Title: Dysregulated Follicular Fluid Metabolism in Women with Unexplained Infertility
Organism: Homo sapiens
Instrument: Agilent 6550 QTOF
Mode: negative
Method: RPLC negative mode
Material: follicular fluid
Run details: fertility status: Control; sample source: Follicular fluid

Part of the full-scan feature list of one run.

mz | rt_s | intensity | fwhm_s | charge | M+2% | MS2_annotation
130.888 | 61 | 2.4e5 | 9 | - | - |
144.868 | 61 | 7.8e4 | 8 | - | - |
146.865 | 61 | 7.4e4 | 10 | - | - |
148.862 | 61 | 2.5e4 | 8 | - | - |
154.897 | 61 | 2.4e4 | 10 | - | - |
138.919 | 61 | 1.5e4 | 10 | - | - |
156.894 | 61 | 1.4e4 | 8 | - | - |
141.889 | 61 | 5.5e3 | 8 | - | - |
268.799 | 66 | 1.4e5 | 13 | - | - |
377.083 | 68 | 7.8e3 | 26 | - | - |
124.006 | 68 | 3.8e3 | 19 | - | - |
216.097 | 72 | 7.3e4 | 23 | 1 | 16 |
154.061 | 72 | 1.3e4 | 12 | - | - |
145.060 | 72 | 1.3e4 | 12 | - | - |
167.019 | 72 | 7.6e3 | 33 | - | - |
237.091 | 76 | 8.7e6 | 21 | 1 | 5 |
757.252 | 76 | 1.6e5 | 17 | 1 | 14 |
995.350 | 76 | 5.8e4 | 12 | - | - |
454.196 | 76 | 5.2e4 | 12 | - | - |
501.166 | 76 | 6.8e3 | 17 | - | - |
579.204 | 76 | 5.3e3 | 12 | - | - |
198.086 | 76 | 4.9e3 | 21 | - | - |
497.171 | 80 | 2.2e6 | 17 | 1 | 10 |
475.189 | 80 | 5.1e5 | 17 | - | - |
735.268 | 80 | 5.0e4 | 12 | - | - |
345.077 | 80 | 3.8e4 | 13 | 1 | - |
191.018 | 80 | 1.5e4 | 17 | - | - |
649.299 | 80 | 1.1e4 | 17 | - | - |
737.264 | 80 | 9.4e3 | 12 | - | - |
530.236 | 80 | 9.3e3 | 17 | - | - |
751.233 | 80 | 5.0e3 | 13 | - | - |
111.007 | 80 | 4.4e3 | 23 | - | - |
207.079 | 80 | 4.4e3 | 17 | - | - |
343.993 | 80 | 4.2e3 | 17 | - | - |
378.148 | 80 | 4.0e3 | 23 | - | - |
357.039 | 84 | 1.9e5 | 17 | 1 | 8 |
483.190 | 84 | 5.2e4 | 17 | 1 | 7 |
116.035 | 84 | 3.7e4 | 29 | - | - |
116.049 | 84 | 3.5e4 | 29 | 1 | - |
617.118 | 84 | 3.5e4 | 17 | 1 | - |
130.085 | 84 | 3.0e4 | 18 | - | - |
877.198 | 84 | 2.4e4 | 17 | 1 | 21 |
335.056 | 84 | 1.0e4 | 23 | 1 | - |
595.135 | 84 | 9.8e3 | 17 | - | - |
855.216 | 84 | 9.7e3 | 17 | - | - |
292.137 | 84 | 8.3e3 | 12 | - | - |
899.179 | 84 | 5.5e3 | 20 | - | - |
187.006 | 84 | 5.4e3 | 23 | - | - |
129.054 | 84 | 3.8e3 | 20 | - | - |
893.177 | 84 | 3.5e3 | 17 | - | - |
245.092 | 89 | 1.8e6 | 22 | 1 | 1 |
203.081 | 89 | 1.3e5 | 22 | 1 | 1 |
505.172 | 89 | 1.2e5 | 18 | 1 | 6 |
491.192 | 89 | 7.7e4 | 18 | 1 | 5 | C26H27N4O6-
201.102 | 89 | 5.3e4 | 22 | 1 | - |
563.130 | 89 | 2.0e4 | 22 | 1 | 42 |
765.252 | 89 | 1.8e4 | 23 | 1 | 16 |
164.070 | 89 | 1.7e4 | 18 | - | - |
625.118 | 89 | 1.6e4 | 22 | 1 | - |
261.086 | 89 | 1.5e4 | 18 | - | - |
142.064 | 89 | 1.2e4 | 22 | - | - |
281.067 | 89 | 9.6e3 | 22 | 1 | 33 |
639.098 | 89 | 8.8e3 | 26 | - | - |
621.089 | 89 | 7.5e3 | 18 | 1 | 69 |
647.101 | 89 | 6.7e3 | 18 | - | - |
216.907 | 89 | 6.6e3 | 28 | - | - |
414.992 | 89 | 5.9e3 | 22 | - | - |
823.209 | 89 | 5.6e3 | 18 | - | - |
737.065 | 89 | 5.0e3 | 18 | - | - |
521.145 | 89 | 4.9e3 | 14 | - | - |
476.988 | 89 | 4.6e3 | 22 | - | - |
885.194 | 89 | 3.8e3 | 26 | 1 | - |
641.092 | 89 | 3.6e3 | 26 | - | - |
498.966 | 89 | 3.5e3 | 18 | - | - |
303.050 | 92 | 1.3e5 | 20 | 1 | 29 |
365.040 | 92 | 4.2e4 | 18 | 1 | - |
514.175 | 92 | 1.5e4 | 18 | - | - |
361.008 | 92 | 1.2e4 | 24 | 1 | 67 |
151.039 | 92 | 1.1e4 | 22 | 1 | - |
422.997 | 92 | 6.6e3 | 20 | - | - |
444.981 | 92 | 4.6e3 | 20 | - | - |
661.157 | 92 | 4.3e3 | 26 | 1 | - |
284.066 | 92 | 4.0e3 | 22 | 1 | - |
683.139 | 92 | 3.8e3 | 20 | 1 | - |
418.969 | 92 | 3.5e3 | 15 | - | - |
420.964 | 92 | 3.5e3 | 20 | - | - |
438.971 | 92 | 3.3e3 | 36 | - | - |
318.053 | 98 | 7.1e3 | 24 | - | - |
423.059 | 98 | 6.1e3 | 24 | 1 | - |
207.039 | 98 | 4.7e3 | 24 | - | - |
349.189 | 98 | 4.2e3 | 12 | - | - |
284.064 | 98 | 3.9e3 | 26 | 1 | - |
195.809 | 109 | 7.5e4 | 438 | - | - |
199.803 | 111 | 4.1e4 | 433 | - | - |
170.882 | 113 | 4.2e3 | 40 | - | - |
197.806 | 114 | 9.3e4 | 438 | - | - |
154.916 | 119 | 3.7e3 | 30 | - | - |
242.078 | 124 | 4.1e4 | 10 | 1 | - |
292.070 | 124 | 9.6e3 | 10 | - | - |
201.800 | 137 | 9.6e3 | 433 | - | - |
